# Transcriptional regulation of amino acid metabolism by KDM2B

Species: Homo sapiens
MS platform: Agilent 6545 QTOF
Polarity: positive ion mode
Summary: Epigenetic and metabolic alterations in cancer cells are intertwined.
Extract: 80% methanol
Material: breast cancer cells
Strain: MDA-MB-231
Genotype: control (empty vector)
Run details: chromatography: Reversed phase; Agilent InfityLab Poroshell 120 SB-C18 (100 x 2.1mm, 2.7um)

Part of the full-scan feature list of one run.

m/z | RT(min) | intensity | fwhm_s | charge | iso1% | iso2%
277.085 | 2.20 | 5.1e5 | 4 | 1 | 11 | -
194.117 | 2.20 | 4.2e5 | 24 | - | - | -
120.981 | 2.20 | 4.0e5 | 36 | - | - | -
205.118 | 2.20 | 3.1e5 | 4 | - | - | -
335.095 | 2.20 | 2.1e5 | 4 | 2 | 25 | -
89.071 | 2.21 | 3.0e5 | 7 | - | - | -
193.987 | 2.21 | 1.6e5 | 17 | - | - | -
220.081 | 2.22 | 6.4e5 | 3 | - | - | -
288.195 | 2.22 | 3.3e5 | 54 | - | - | -
350.155 | 2.22 | 2.3e5 | 3 | - | - | -
185.164 | 2.24 | 9.3e5 | 6 | - | - | -
371.144 | 2.24 | 4.6e5 | 4 | - | - | -
505.081 | 2.24 | 1.9e5 | 7 | - | - | -
327.079 | 2.25 | 7.2e5 | 5 | 1 | 16 | -
104.107 | 2.25 | 4.4e5 | 13 | - | - | -
269.160 | 2.25 | 3.8e5 | 4 | 1 | 15 | -
227.138 | 2.26 | 4.6e5 | 6 | - | - | -
222.079 | 2.26 | 3.0e5 | 5 | - | - | -
226.045 | 2.26 | 2.1e5 | 7 | - | - | -
107.049 | 2.27 | 3.2e5 | 6 | - | - | -
462.071 | 2.27 | 3.1e5 | 5 | - | - | -
132.102 | 2.27 | 3.1e5 | 14 | - | - | -
221.091 | 2.27 | 3.1e5 | 4 | - | - | -
109.065 | 2.27 | 2.6e5 | 5 | - | - | -
302.134 | 2.27 | 1.6e5 | 4 | - | - | -
121.065 | 2.28 | 8.9e5 | 5 | - | - | -
282.005 | 2.28 | 5.5e5 | 7 | 1 | 16 | 36
313.024 | 2.28 | 4.8e5 | 7 | 1 | 13 | -
208.063 | 2.28 | 4.8e5 | 7 | - | - | -
192.060 | 2.28 | 4.8e5 | 3 | 2 | 21 | -
415.139 | 2.28 | 2.9e5 | 4 | - | - | -
202.063 | 2.28 | 2.4e5 | 3 | - | - | -
423.105 | 2.28 | 2.4e5 | 3 | - | - | -
191.146 | 2.28 | 2.3e5 | 39 | - | - | -
689.075 | 2.28 | 2.1e5 | 6 | 1 | 27 | -
463.077 | 2.28 | 2.1e5 | 5 | - | - | -
586.153 | 2.28 | 2.0e5 | 10 | 1 | 37 | -
198.710 | 2.28 | 1.7e5 | 30 | - | - | -
326.122 | 2.28 | 1.7e5 | 8 | - | - | -
375.223 | 2.28 | 1.6e5 | 4 | - | - | -
477.146 | 2.29 | 5.6e5 | 3 | 1 | 18 | -
407.110 | 2.29 | 5.4e5 | 4 | 1 | 18 | -
266.033 | 2.29 | 4.3e5 | 7 | 1 | 14 | -
262.037 | 2.29 | 3.9e5 | 6 | - | - | -
241.154 | 2.29 | 3.2e5 | 32 | - | - | -
318.054 | 2.29 | 2.5e5 | 3 | - | - | -
189.123 | 2.30 | 3.3e5 | 4 | - | - | -
247.128 | 2.32 | 5.6e5 | 4 | 1 | 14 | -
352.116 | 2.33 | 7.6e5 | 5 | 1 | 16 | -
366.132 | 2.33 | 5.3e5 | 4 | - | - | -
260.160 | 2.33 | 4.1e5 | 3 | - | - | -
775.210 | 2.33 | 3.3e5 | 5 | 1 | 34 | 16
104.071 | 2.33 | 2.8e5 | 10 | - | - | -
161.969 | 2.33 | 1.7e5 | 6 | - | - | -
360.082 | 2.34 | 4.7e5 | 6 | 1 | 15 | -
405.142 | 2.34 | 3.9e5 | 4 | 1 | 20 | -
313.139 | 2.34 | 2.6e5 | 4 | - | - | -
246.144 | 2.35 | 2.3e5 | 5 | - | - | -
177.123 | 2.36 | 1.1e6 | 6 | 1 | 8 | -
114.055 | 2.36 | 7.4e5 | 7 | - | - | -
86.060 | 2.36 | 4.2e5 | 17 | - | - | -
154.047 | 2.38 | 1.0e6 | 6 | - | - | -
158.081 | 2.38 | 3.1e5 | 7 | - | - | -
259.092 | 2.38 | 2.8e5 | 5 | - | - | -
147.076 | 2.39 | 2.0e5 | 36 | - | - | -
323.063 | 2.41 | 4.6e5 | 4 | - | - | -
437.133 | 2.42 | 2.9e5 | 6 | 1 | 18 | -
159.969 | 2.42 | 2.2e5 | 150 | - | - | -
362.101 | 2.44 | 4.3e5 | 6 | 1 | 13 | -
233.113 | 2.44 | 3.2e5 | 4 | - | - | -
152.969 | 2.45 | 1.6e5 | 106 | - | - | -
136.953 | 2.46 | 3.3e5 | 63 | - | - | -
219.133 | 2.48 | 5.5e5 | 4 | - | - | -
143.081 | 2.50 | 1.5e6 | 8 | - | - | -
247.128 | 2.50 | 1.1e6 | 4 | 1 | 11 | -
157.097 | 2.50 | 7.4e5 | 7 | - | - | -
260.160 | 2.50 | 6.4e5 | 4 | - | - | -
125.071 | 2.50 | 6.2e5 | 13 | - | - | -
156.065 | 2.50 | 3.5e5 | 3 | - | - | -
173.028 | 2.50 | 3.4e5 | 25 | - | - | -
237.086 | 2.50 | 2.5e5 | 4 | - | - | -
180.101 | 2.51 | 4.1e5 | 7 | - | - | -
394.091 | 2.51 | 2.6e5 | 7 | - | - | -
162.968 | 2.51 | 2.3e5 | 53 | - | - | -
323.090 | 2.52 | 7.5e5 | 6 | 1 | 13 | -
177.042 | 2.52 | 4.7e5 | 13 | - | - | -
305.170 | 2.52 | 2.3e5 | 5 | - | - | -
508.170 | 2.52 | 1.8e5 | 7 | 1 | 38 | -
311.123 | 2.53 | 7.4e5 | 4 | 1 | 21 | -
120.981 | 2.53 | 5.1e5 | 84 | - | - | -
216.054 | 2.53 | 2.6e5 | 7 | - | - | -
148.976 | 2.53 | 2.5e5 | 13 | - | - | -
432.238 | 2.53 | 2.1e5 | 5 | - | - | -
162.112 | 2.53 | 1.8e5 | 4 | - | - | -
363.120 | 2.53 | 1.7e5 | 5 | - | - | -
179.971 | 2.53 | 1.6e5 | 32 | - | - | -
176.037 | 2.54 | 1.3e6 | 7 | - | - | -
232.026 | 2.54 | 5.9e5 | 7 | - | - | -
362.112 | 2.54 | 4.7e5 | 4 | - | - | -
114.091 | 2.54 | 4.1e5 | 5 | - | - | -
242.063 | 2.54 | 3.7e5 | 5 | - | - | -
277.023 | 2.54 | 3.4e5 | 7 | - | - | -
448.208 | 2.54 | 1.7e5 | 3 | - | - | -
310.044 | 2.54 | 1.6e5 | 5 | - | - | -
351.175 | 2.55 | 1.0e6 | 5 | 1 | 18 | -
285.177 | 2.55 | 5.1e5 | 5 | - | - | -
115.075 | 2.55 | 5.0e5 | 7 | - | - | -
639.097 | 2.55 | 2.5e5 | 5 | - | - | -
447.201 | 2.55 | 2.4e5 | 5 | - | - | -
578.295 | 2.55 | 2.3e5 | 4 | - | - | -
234.026 | 2.55 | 2.1e5 | 7 | - | - | -
249.029 | 2.55 | 1.6e5 | 6 | - | - | -
238.107 | 2.56 | 4.0e5 | 5 | - | - | -
361.105 | 2.56 | 2.4e5 | 5 | - | - | -
177.159 | 2.56 | 2.2e5 | 8 | - | - | -
278.124 | 2.56 | 2.0e5 | 3 | - | - | -
550.410 | 2.56 | 1.6e5 | 7 | - | - | -
237.089 | 2.58 | 2.5e5 | 3 | - | - | -
192.086 | 2.61 | 1.0e6 | 6 | 1 | 9 | -
254.102 | 2.61 | 2.6e5 | 6 | - | - | -
487.116 | 2.62 | 2.9e5 | 5 | 1 | 17 | -
295.095 | 2.62 | 1.9e5 | 8 | - | - | -
104.107 | 2.63 | 3.1e5 | 20 | - | - | -
180.086 | 2.63 | 1.7e5 | 6 | - | - | -
149.961 | 2.65 | 8.1e5 | 99 | - | - | -
102.970 | 2.65 | 5.1e5 | 135 | - | - | -
314.091 | 2.65 | 3.1e5 | 6 | 1 | 16 | -
84.960 | 2.65 | 2.8e5 | 111 | - | - | -
233.149 | 2.66 | 1.4e6 | 4 | 1 | 10 | -
202.070 | 2.66 | 6.3e5 | 6 | 1 | 8 | -
136.061 | 2.66 | 5.4e5 | 20 | - | - | -
177.956 | 2.66 | 5.1e5 | 115 | - | - | -
167.971 | 2.66 | 4.6e5 | 107 | - | - | -
247.128 | 2.66 | 3.7e5 | 4 | - | - | -
508.170 | 2.66 | 3.4e5 | 6 | 1 | 20 | -
294.100 | 2.66 | 2.3e5 | 3 | - | - | -
253.117 | 2.66 | 2.0e5 | 6 | - | - | -
291.118 | 2.68 | 4.4e5 | 6 | - | - | -
435.208 | 2.69 | 3.9e5 | 5 | - | - | -
333.165 | 2.69 | 2.5e5 | 5 | - | - | -
216.054 | 2.70 | 2.8e5 | 7 | - | - | -
639.097 | 2.70 | 2.5e5 | 5 | - | - | -
483.178 | 2.70 | 1.9e5 | 4 | - | - | -
347.148 | 2.70 | 1.7e5 | 5 | - | - | -
232.026 | 2.72 | 5.7e5 | 8 | - | - | -
285.178 | 2.72 | 3.1e5 | 4 | - | - | -
447.201 | 2.72 | 2.9e5 | 3 | - | - | -
162.112 | 2.72 | 2.7e5 | 5 | - | - | -
578.295 | 2.72 | 2.2e5 | 3 | - | - | -
448.208 | 2.72 | 1.6e5 | 4 | - | - | -
364.116 | 2.73 | 4.6e5 | 5 | 1 | 30 | -
362.112 | 2.73 | 4.1e5 | 5 | - | - | -
277.024 | 2.73 | 2.8e5 | 8 | - | - | -
363.121 | 2.73 | 2.4e5 | 5 | - | - | -
430.443 | 2.74 | 4.5e5 | 187 | - | - | -
267.100 | 2.74 | 3.1e5 | 5 | - | - | -
371.370 | 2.74 | 2.2e5 | 322 | - | - | -
565.124 | 2.74 | 2.2e5 | 4 | - | - | -
177.159 | 2.74 | 1.9e5 | 9 | - | - | -
418.068 | 2.75 | 1.9e5 | 5 | - | - | -
781.196 | 2.75 | 1.6e5 | 5 | - | - | -
210.196 | 2.75 | 1.6e5 | 9 | - | - | -
759.215 | 2.76 | 8.5e5 | 4 | 1 | 32 | 10
433.023 | 2.76 | 1.8e5 | 6 | - | - | -
564.119 | 2.76 | 1.7e5 | 5 | - | - | -
254.101 | 2.77 | 6.6e5 | 6 | - | - | -
319.113 | 2.77 | 5.3e5 | 6 | - | - | -
292.102 | 2.78 | 4.2e5 | 6 | - | - | -
114.066 | 2.81 | 3.1e5 | 38 | - | - | -
343.093 | 2.81 | 3.1e5 | 6 | 2 | 32 | -
223.979 | 2.82 | 7.6e5 | 6 | - | - | -
481.105 | 2.82 | 3.2e5 | 5 | 1 | 22 | -
104.071 | 2.82 | 2.7e5 | 11 | - | - | -
237.995 | 2.82 | 1.7e5 | 6 | - | - | -
295.095 | 2.83 | 7.7e5 | 4 | - | - | -
107.052 | 2.84 | 5.1e5 | 6 | - | - | -
288.064 | 2.86 | 2.8e5 | 6 | - | - | -
104.107 | 2.87 | 4.7e5 | 67 | - | - | -
362.085 | 2.88 | 5.3e5 | 4 | 1 | 11 | -
204.123 | 2.88 | 3.1e5 | 6 | 1 | 9 | -
146.081 | 2.90 | 1.6e6 | 6 | - | - | -
191.139 | 2.90 | 4.3e5 | 4 | - | - | -
152.056 | 2.91 | 1.3e6 | 5 | - | - | -
261.144 | 2.91 | 7.0e5 | 5 | 1 | 12 | -
186.076 | 2.91 | 3.5e5 | 6 | - | - | -
306.080 | 2.91 | 1.8e5 | 5 | - | - | -
90.948 | 2.93 | 2.4e5 | 73 | - | - | -
291.069 | 2.94 | 1.2e6 | 6 | 1 | 9 | -
559.151 | 2.94 | 3.3e5 | 4 | 1 | 22 | -
552.178 | 2.94 | 2.4e5 | 4 | 1 | 26 | -
537.167 | 2.95 | 1.4e6 | 4 | 1 | 24 | 5
333.569 | 2.95 | 7.9e5 | 5 | 2 | 28 | -
508.171 | 2.95 | 3.2e5 | 5 | - | - | -
400.030 | 2.95 | 2.6e5 | 4 | 1 | 14 | -
445.182 | 2.95 | 2.5e5 | 4 | 1 | 20 | -
313.094 | 2.95 | 2.4e5 | 6 | - | - | -
340.141 | 2.95 | 1.8e5 | 6 | 1 | 13 | -
237.086 | 2.95 | 1.7e5 | 5 | - | - | -
369.012 | 2.95 | 1.7e5 | 4 | 1 | 11 | -
160.075 | 2.96 | 6.8e5 | 5 | - | - | -
177.102 | 2.96 | 4.8e5 | 5 | - | - | -
131.070 | 2.97 | 2.0e5 | 10 | - | - | -
235.634 | 2.99 | 2.7e5 | 7 | - | - | -
150.968 | 3.01 | 1.1e6 | 129 | - | - | -
203.139 | 3.01 | 1.0e6 | 4 | - | - | -
221.092 | 3.01 | 6.7e5 | 4 | 1 | 12 | -
669.185 | 3.01 | 3.7e5 | 6 | 1 | 31 | 11
191.971 | 3.01 | 2.8e5 | 131 | - | - | -
335.096 | 3.02 | 1.0e6 | 6 | 2 | 30 | -
276.144 | 3.02 | 6.1e5 | 17 | - | - | -
251.069 | 3.05 | 5.0e5 | 4 | 1 | 10 | 4
337.080 | 3.05 | 4.1e5 | 5 | 1 | 10 | 5
509.155 | 3.05 | 2.5e5 | 7 | 1 | 21 | -
307.082 | 3.05 | 2.0e5 | 5 | - | - | -
296.126 | 3.05 | 1.7e5 | 4 | 1 | 13 | -
330.059 | 3.06 | 4.1e5 | 4 | - | - | -
176.091 | 3.06 | 2.7e5 | 6 | - | - | -
191.146 | 3.06 | 2.2e5 | 168 | - | - | -
209.126 | 3.07 | 2.5e5 | 4 | 2 | 17 | -
316.150 | 3.07 | 2.2e5 | 9 | - | - | -
158.081 | 3.08 | 1.8e5 | 24 | - | - | -
221.149 | 3.09 | 9.1e5 | 4 | 1 | 9 | -
144.065 | 3.09 | 6.7e5 | 6 | - | - | -
162.058 | 3.11 | 5.0e5 | 8 | - | - | -
375.114 | 3.11 | 4.0e5 | 4 | 1 | 16 | -
542.164 | 3.12 | 4.0e5 | 5 | 1 | 24 | -
384.083 | 3.12 | 2.1e5 | 4 | - | - | -
239.106 | 3.14 | 4.3e5 | 5 | - | - | -
216.029 | 3.14 | 2.6e5 | 5 | - | - | -
124.039 | 3.14 | 1.7e5 | 224 | - | - | -
189.123 | 3.17 | 3.8e5 | 5 | - | - | -
262.164 | 3.17 | 2.8e5 | 7 | - | - | -
297.111 | 3.17 | 2.0e5 | 5 | 1 | 8 | -
247.128 | 3.18 | 3.0e5 | 5 | - | - | -
224.058 | 3.18 | 1.8e5 | 4 | - | - | -
152.070 | 3.20 | 2.6e5 | 50 | - | - | -
204.122 | 3.20 | 2.5e5 | 4 | 1 | 11 | -
101.060 | 3.21 | 3.3e5 | 74 | - | - | -
269.113 | 3.21 | 2.4e5 | 4 | - | - | -
164.091 | 3.21 | 1.8e5 | 6 | - | - | -
188.127 | 3.23 | 5.4e5 | 5 | - | - | -
666.130 | 3.23 | 3.2e5 | 5 | 1 | 30 | 7
333.568 | 3.23 | 1.7e5 | 6 | 2 | 20 | -
430.229 | 3.24 | 2.0e5 | 4 | 1 | 19 | -
161.981 | 3.25 | 3.2e5 | 20 | - | - | -
249.144 | 3.26 | 2.5e5 | 5 | - | - | -
204.086 | 3.28 | 9.8e5 | 5 | - | - | -
373.207 | 3.28 | 2.0e5 | 5 | 1 | 18 | -
144.065 | 3.30 | 6.4e5 | 7 | - | - | -
270.144 | 3.31 | 2.0e5 | 19 | 1 | 14 | -
240.093 | 3.32 | 1.1e6 | 4 | 2 | 21 | -
479.181 | 3.32 | 9.2e5 | 4 | 1 | 22 | -
200.091 | 3.32 | 5.2e5 | 5 | - | - | -
311.127 | 3.32 | 3.7e5 | 5 | 1 | 14 | -
263.160 | 3.32 | 3.7e5 | 5 | - | - | -
253.117 | 3.32 | 3.4e5 | 4 | 1 | 16 | -
218.102 | 3.32 | 3.2e5 | 5 | - | - | -
499.115 | 3.34 | 4.3e5 | 4 | 1 | 18 | 8
115.075 | 3.35 | 3.1e5 | 28 | - | - | -
278.612 | 3.35 | 1.6e5 | 4 | - | - | -
204.123 | 3.36 | 3.6e5 | 5 | 1 | 11 | -
104.964 | 3.37 | 6.9e5 | 174 | - | - | -
487.631 | 3.37 | 2.7e5 | 4 | 2 | 46 | -
189.123 | 3.38 | 1.2e6 | 4 | 1 | 8 | -
328.149 | 3.38 | 1.6e5 | 24 | - | - | -
168.123 | 3.40 | 7.9e5 | 4 | - | - | -
196.154 | 3.40 | 5.7e5 | 4 | - | - | -
151.096 | 3.41 | 1.4e6 | 4 | - | - | -
85.065 | 3.41 | 2.2e5 | 4 | - | - | -
91.039 | 3.41 | 1.8e5 | 37 | - | - | -
215.048 | 3.42 | 3.0e5 | 5 | - | - | -
310.139 | 3.43 | 1.3e6 | 4 | 1 | 15 | 1
202.071 | 3.44 | 4.1e5 | 5 | - | - | -
156.065 | 3.44 | 2.2e5 | 5 | - | - | -
240.093 | 3.46 | 9.0e5 | 4 | 2 | 21 | -
479.180 | 3.46 | 8.1e5 | 4 | 1 | 23 | -
188.128 | 3.46 | 4.9e5 | 5 | - | - | -
247.128 | 3.46 | 2.2e5 | 5 | - | - | -
308.072 | 3.46 | 1.6e5 | 4 | 1 | 10 | -
194.117 | 3.48 | 5.8e5 | 30 | 1 | 14 | -
187.008 | 3.48 | 3.8e5 | 228 | - | - | -
209.981 | 3.48 | 2.6e5 | 174 | - | - | -
222.043 | 3.48 | 1.6e5 | 4 | - | - | -
297.108 | 3.49 | 8.5e5 | 4 | 1 | 15 | -
253.117 | 3.49 | 4.3e5 | 4 | - | - | -
464.080 | 3.50 | 8.4e5 | 5 | 1 | 16 | 4
86.060 | 3.50 | 3.4e5 | 106 | - | - | -
481.105 | 3.53 | 1.8e5 | 5 | 1 | 14 | -
314.090 | 3.54 | 3.0e5 | 4 | 2 | 29 | -
310.175 | 3.55 | 2.0e5 | 14 | - | - | -
204.123 | 3.56 | 9.8e5 | 6 | 1 | 9 | -
311.123 | 3.58 | 7.1e5 | 4 | 1 | 15 | -
217.154 | 3.58 | 5.4e5 | 4 | - | - | -
509.155 | 3.58 | 4.2e5 | 4 | 1 | 19 | -
205.015 | 3.58 | 3.7e5 | 4 | - | - | -
318.165 | 3.58 | 3.3e5 | 4 | 1 | 15 | -
192.120 | 3.58 | 2.0e5 | 6 | - | - | -
252.161 | 3.58 | 1.8e5 | 5 | - | - | -
189.043 | 3.58 | 1.7e5 | 5 | - | - | -
209.092 | 3.59 | 1.5e6 | 4 | 1 | 10 | -
236.034 | 3.59 | 2.9e5 | 5 | - | - | -
220.171 | 3.59 | 2.5e5 | 4 | - | - | -
394.127 | 3.60 | 1.0e6 | 4 | 1 | 16 | 4
487.630 | 3.65 | 2.3e5 | 4 | 2 | 41 | -
294.144 | 3.66 | 8.8e5 | 4 | 1 | 15 | -
380.111 | 3.66 | 3.8e5 | 4 | 1 | 12 | -
332.144 | 3.66 | 1.7e5 | 3 | - | - | -
160.076 | 3.67 | 8.7e5 | 4 | - | - | -
372.211 | 3.67 | 8.0e5 | 4 | 2 | 32 | -
215.048 | 3.68 | 8.9e5 | 4 | 1 | 7 | -
278.116 | 3.68 | 4.8e5 | 4 | - | - | -
169.060 | 3.68 | 4.4e5 | 4 | - | - | -
401.213 | 3.70 | 3.7e5 | 4 | 1 | 19 | -
122.096 | 3.71 | 1.2e6 | 78 | - | - | -
367.150 | 3.71 | 1.8e5 | 4 | 1 | 32 | -
419.122 | 3.72 | 1.7e5 | 4 | 1 | 16 | -
281.113 | 3.75 | 1.2e6 | 4 | 1 | 13 | 2
194.048 | 3.77 | 1.4e6 | 4 | - | - | -
267.097 | 3.77 | 9.4e5 | 4 | - | - | -
360.139 | 3.78 | 3.0e5 | 4 | 1 | 15 | -
260.160 | 3.79 | 1.2e6 | 4 | 1 | 13 | 7
185.973 | 3.82 | 2.1e5 | 45 | - | - | -
345.087 | 3.82 | 1.6e5 | 4 | - | - | -
380.111 | 3.83 | 8.8e5 | 4 | 1 | 12 | -
134.996 | 3.83 | 7.8e5 | 73 | - | - | -
194.117 | 3.84 | 5.1e5 | 8 | - | - | -
149.012 | 3.85 | 7.9e5 | 38 | - | - | -
166.984 | 3.85 | 3.3e5 | 60 | - | - | -
597.164 | 3.85 | 1.7e5 | 4 | 1 | 28 | -
193.987 | 3.87 | 2.1e5 | 4 | - | - | -
483.120 | 3.88 | 2.7e5 | 5 | 1 | 20 | 9
371.192 | 3.89 | 2.5e5 | 4 | 1 | 16 | -
248.148 | 3.90 | 1.9e5 | 4 | - | - | -
144.065 | 3.93 | 1.3e6 | 5 | - | - | -
204.123 | 3.93 | 9.9e5 | 5 | 1 | 10 | -
235.110 | 3.93 | 4.9e5 | 4 | 1 | 23 | -
264.077 | 3.95 | 1.8e5 | 4 | - | - | -
215.139 | 3.95 | 1.7e5 | 18 | - | - | -
219.133 | 3.96 | 3.3e5 | 3 | - | - | -
125.060 | 3.96 | 1.9e5 | 5 | - | - | -
527.146 | 3.96 | 1.7e5 | 5 | - | - | -
266.010 | 3.97 | 8.7e5 | 5 | - | - | -
211.144 | 3.97 | 5.2e5 | 6 | - | - | -
714.235 | 3.97 | 4.9e5 | 4 | 1 | 41 | -
420.319 | 3.97 | 3.5e5 | 262 | - | - | -
311.008 | 3.97 | 3.3e5 | 5 | - | - | -
534.190 | 3.97 | 3.2e5 | 4 | - | - | -
385.083 | 3.97 | 2.0e5 | 5 | - | - | -
94.042 | 3.98 | 1.4e6 | 4 | - | - | -
237.086 | 3.98 | 1.4e6 | 4 | 1 | 15 | -
91.055 | 3.98 | 1.3e6 | 5 | - | - | -
93.070 | 3.98 | 8.6e5 | 4 | - | - | -
135.080 | 3.98 | 8.0e5 | 3 | - | - | -
430.082 | 3.98 | 7.6e5 | 4 | 1 | 26 | -
109.065 | 3.98 | 6.7e5 | 5 | - | - | -
549.155 | 3.98 | 6.0e5 | 3 | - | - | -
105.070 | 3.98 | 5.2e5 | 4 | - | - | -
550.161 | 3.98 | 4.0e5 | 3 | - | - | -
148.075 | 3.98 | 3.0e5 | 4 | - | - | -
143.070 | 3.98 | 2.2e5 | 15 | - | - | -
584.392 | 3.98 | 1.8e5 | 5 | - | - | -
320.060 | 3.98 | 1.7e5 | 5 | - | - | -
111.044 | 3.98 | 1.7e5 | 91 | - | - | -
585.130 | 3.98 | 1.6e5 | 5 | - | - | -
297.029 | 3.99 | 1.4e6 | 6 | 1 | 16 | -
250.038 | 3.99 | 6.9e5 | 6 | - | - | -
293.116 | 3.99 | 3.6e5 | 5 | - | - | -
247.633 | 3.99 | 2.1e5 | 4 | - | - | -
213.159 | 3.99 | 1.9e5 | 134 | - | - | -
153.091 | 3.99 | 1.6e5 | 144 | - | - | -
271.074 | 4.01 | 2.5e5 | 8 | - | - | -
129.091 | 4.01 | 1.6e5 | 62 | - | - | -
283.263 | 4.02 | 2.2e5 | 288 | - | - | -
158.096 | 4.02 | 2.0e5 | 55 | - | - | -
180.159 | 4.03 | 1.6e5 | 3 | - | - | -
282.119 | 4.04 | 1.8e5 | 3 | - | - | -
246.144 | 4.05 | 3.9e5 | 5 | - | - | -
211.107 | 4.08 | 4.8e5 | 4 | - | - | -
260.160 | 4.11 | 1.8e5 | 4 | - | - | -
543.174 | 4.12 | 1.5e6 | 5 | 1 | 27 | 3
272.091 | 4.12 | 1.3e6 | 5 | 2 | 26 | -
265.121 | 4.12 | 7.9e5 | 4 | 1 | 13 | 5
232.154 | 4.14 | 1.3e6 | 4 | 1 | 12 | -
221.092 | 4.14 | 4.6e5 | 10 | 1 | 15 | -
206.102 | 4.14 | 3.1e5 | 6 | 1 | 9 | -
234.133 | 4.14 | 2.9e5 | 6 | - | - | -
167.971 | 4.14 | 1.9e5 | 9 | - | - | -
589.281 | 4.14 | 1.6e5 | 4 | 1 | 36 | -
263.095 | 4.15 | 1.3e6 | 4 | 1 | 13 | -
319.112 | 4.15 | 4.4e5 | 4 | 1 | 13 | -
364.170 | 4.15 | 2.3e5 | 4 | 1 | 14 | -
472.239 | 4.15 | 2.2e5 | 5 | 1 | 27 | -
168.980 | 4.15 | 1.7e5 | 26 | - | - | -
168.008 | 4.17 | 1.8e5 | 9 | - | - | -
376.567 | 4.18 | 1.0e6 | 6 | 3 | 52 | -
564.347 | 4.18 | 3.5e5 | 6 | 2 | 59 | -
310.127 | 4.18 | 3.1e5 | 8 | 1 | 13 | -
373.615 | 4.18 | 1.8e5 | 5 | - | - | -
215.048 | 4.19 | 4.3e5 | 4 | - | - | -
332.180 | 4.21 | 2.6e5 | 4 | 1 | 15 | 9
